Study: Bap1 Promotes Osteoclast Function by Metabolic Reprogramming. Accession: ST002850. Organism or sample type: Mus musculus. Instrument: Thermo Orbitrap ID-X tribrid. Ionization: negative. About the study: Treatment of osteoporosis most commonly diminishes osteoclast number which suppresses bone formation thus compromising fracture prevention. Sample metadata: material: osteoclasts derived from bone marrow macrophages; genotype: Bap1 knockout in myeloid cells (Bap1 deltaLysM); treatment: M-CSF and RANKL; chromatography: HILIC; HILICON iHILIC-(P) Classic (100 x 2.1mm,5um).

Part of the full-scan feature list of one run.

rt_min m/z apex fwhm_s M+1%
7.31 277.129 1.3e3 30 -
7.34 123.902 3.2e4 50 -
7.34 99.020 2.1e4 22 -
7.34 124.007 1.8e4 11 -
7.34 336.051 1.7e4 9 -
7.34 294.083 1.2e4 9 -
7.34 629.131 1.2e4 9 -
7.34 535.040 7.0e3 8 -
7.34 119.025 5.8e3 63 -
7.34 482.103 5.2e3 8 -
7.34 255.230 4.2e3 45 -
7.34 319.162 3.8e3 9 -
7.34 134.865 1.7e3 35 -
7.34 133.052 1.7e3 24 -
7.34 190.018 1.4e3 35 -
7.34 185.155 1.3e3 21 -
7.38 130.087 2.1e4 15 -
7.38 319.043 7.5e3 9 -
7.38 175.036 6.5e3 9 -
7.38 283.098 1.9e3 11 -
7.41 282.020 3.7e4 9 -
7.41 118.998 2.2e4 11 -
7.41 587.032 9.9e3 11 19
7.41 587.025 7.4e3 6 25
7.41 282.522 4.7e3 13 -
7.41 324.037 4.5e3 11 -
7.41 149.009 4.0e3 9 -
7.41 649.085 3.6e3 8 -
7.41 685.011 3.3e3 9 -
7.41 522.042 2.8e3 8 -
7.41 209.030 2.6e3 11 -
7.41 649.075 2.5e3 7 -
7.41 107.036 2.1e3 15 -
7.41 172.098 1.5e3 67 -
7.41 145.041 1.4e3 23 -
7.44 93.001 1.6e4 17 -
7.44 129.019 8.6e3 9 -
7.44 148.044 1.3e3 28 -
7.47 116.035 2.0e4 30 -
7.47 95.980 1.4e4 9 -
7.47 126.905 1.1e4 28 -
7.47 202.120 7.0e3 9 -
7.47 285.132 5.7e3 7 -
7.47 100.004 2.0e3 78 -
7.47 126.020 1.7e3 72 -
7.47 120.045 1.6e3 71 -
7.47 99.009 1.6e3 41 -
7.47 132.012 1.4e3 71 -
7.50 384.033 2.0e4 7 -
7.50 91.030 1.8e4 11 -
7.50 180.522 1.4e4 9 -
7.50 363.048 1.3e4 9 -
7.50 725.112 1.1e4 7 -
7.50 469.051 1.0e4 13 36
7.50 460.027 9.6e3 7 -
7.50 289.116 9.4e3 7 -
7.50 96.977 8.6e3 26 -
7.50 184.002 3.5e3 7 -
7.50 155.071 2.8e3 48 -
7.50 282.084 2.4e3 7 -
7.50 90.514 2.0e3 7 -
7.50 90.513 1.8e3 7 -
7.50 312.366 1.5e3 11 -
7.50 158.061 1.5e3 30 -
7.50 400.006 1.4e3 7 -
7.50 311.169 1.4e3 21 -
7.50 152.071 1.3e3 11 -
7.50 127.076 1.3e3 21 -
7.53 130.087 1.9e4 6 -
7.53 101.025 1.1e4 9 7
7.53 469.054 7.3e3 13 50
7.53 386.016 2.4e3 8 -
7.53 144.020 1.3e3 51 -
7.56 116.928 1.5e4 11 -
7.56 154.965 1.4e4 13 -
7.56 154.947 5.3e3 43 -
7.56 94.993 2.1e3 56 -
7.59 270.029 3.2e4 9 6
7.59 458.031 3.3e3 8 -
7.59 219.563 2.7e3 8 -
7.59 163.061 1.3e3 26 -
7.63 130.087 2.1e4 32 -
7.63 91.030 1.6e4 11 -
7.63 138.971 1.2e4 8 -
7.63 85.030 1.0e4 15 -
7.63 447.064 6.0e3 9 -
7.63 260.026 4.2e3 9 -
7.63 241.060 4.1e3 11 -
7.63 206.067 2.9e3 8 -
7.63 440.133 2.8e3 8 -
7.63 346.056 2.1e3 17 -
7.66 129.019 2.8e4 17 5
7.66 99.020 2.0e4 8 -
7.66 424.977 9.8e3 9 -
7.66 323.028 7.3e3 9 -
7.66 111.009 6.4e3 19 -
7.66 212.037 4.8e3 8 -
7.66 586.059 3.8e3 9 -
7.66 304.061 2.3e3 8 -
7.66 522.954 2.1e3 8 -
7.66 148.052 1.6e3 52 -
7.66 158.036 1.4e3 53 -
7.69 200.994 1.6e4 9 -
7.69 312.008 1.2e4 11 -
7.69 390.982 7.0e3 13 13
7.69 88.990 4.9e3 11 -
7.69 275.089 3.1e3 8 -
7.69 179.020 1.8e3 9 -
7.69 269.014 1.7e3 9 -
7.72 210.972 1.0e4 13 -
7.72 186.965 7.6e3 9 -
7.72 99.926 5.2e3 32 -
7.72 188.913 1.6e3 9 -
7.72 315.009 1.3e3 8 -
7.75 99.020 1.6e4 9 -
7.75 243.062 8.7e3 9 -
7.75 262.954 6.7e3 11 -
7.75 652.173 6.6e3 8 -
7.75 88.987 6.5e3 9 -
7.75 652.167 6.1e3 9 -
7.75 200.965 4.6e3 8 -
7.75 325.582 3.7e3 8 -
7.75 110.970 3.2e3 9 -
7.75 171.910 3.2e3 15 -
7.75 209.976 2.4e3 15 -
7.75 287.953 1.9e3 11 -
7.78 128.035 4.2e4 11 -
7.78 300.039 2.8e4 15 8
7.78 93.001 1.8e4 17 -
7.78 190.036 9.7e3 8 -
7.78 261.073 9.1e3 9 -
7.78 468.560 8.7e3 9 35
7.78 288.950 7.6e3 13 -
7.78 266.034 3.3e3 8 -
7.78 270.939 2.9e3 11 -
7.78 868.285 2.5e3 9 -
7.78 132.995 2.3e3 13 -
7.78 389.985 2.1e3 11 -
7.78 166.957 1.7e3 26 -
7.78 366.927 1.3e3 9 -
7.81 116.928 1.7e4 34 -
7.81 100.986 1.4e4 9 -
7.81 489.056 1.3e4 8 35
7.81 203.104 5.8e3 9 -
7.81 236.023 2.1e3 9 -
7.81 489.569 1.4e3 19 -
7.81 133.052 1.4e3 11 -
7.81 84.028 1.3e3 15 -
7.85 426.023 4.3e4 13 10
7.85 252.491 4.2e4 9 -
7.85 587.975 9.7e3 13 38
7.85 90.971 9.6e3 11 -
7.85 516.972 7.0e3 9 -
7.85 194.937 6.3e3 6 -
7.85 247.057 5.2e3 8 -
7.85 264.474 5.1e3 9 -
7.85 229.047 3.1e3 8 -
7.85 74.994 2.6e3 11 -
7.85 573.960 2.0e3 11 -
7.85 303.131 1.9e3 11 -
7.88 263.475 4.2e4 9 17
7.88 338.066 2.1e4 11 11
7.88 603.959 1.6e4 7 -
7.88 392.903 8.2e3 9 -
7.88 293.486 6.3e3 9 -
7.88 252.993 5.3e3 7 -
7.88 324.574 4.1e3 11 -
7.88 284.978 4.1e3 7 -
7.88 625.940 3.3e3 9 -
7.88 573.966 2.5e3 7 -
7.88 136.940 2.0e3 7 -
7.88 126.499 1.7e3 7 -
7.88 126.497 1.4e3 7 -
7.91 196.923 2.0e4 9 -
7.91 96.962 1.8e4 13 10
7.91 75.009 1.0e4 11 -
7.91 97.959 7.9e3 9 -
7.91 603.951 7.1e3 9 -
7.91 96.963 6.6e3 9 -
7.91 625.929 6.2e3 7 -
7.91 282.953 5.5e3 9 -
7.91 650.151 4.1e3 9 51
7.91 650.159 3.8e3 9 -
7.91 196.932 3.5e3 7 -
7.91 79.957 3.3e3 11 -
7.91 195.927 3.1e3 7 -
7.91 152.917 2.0e3 7 -
7.94 88.988 3.8e4 13 -
7.94 89.025 2.2e4 9 -
7.94 118.942 1.5e4 13 -
7.94 194.926 8.9e3 11 -
7.94 96.962 8.0e3 11 -
7.94 184.986 5.1e3 13 -
7.94 216.909 4.6e3 11 -
7.94 156.927 2.0e3 9 -
7.97 309.506 2.7e4 9 -
7.97 174.937 1.6e4 13 -
7.97 743.065 1.4e4 9 -
7.97 194.937 6.9e3 11 -
7.97 252.915 6.3e3 13 -
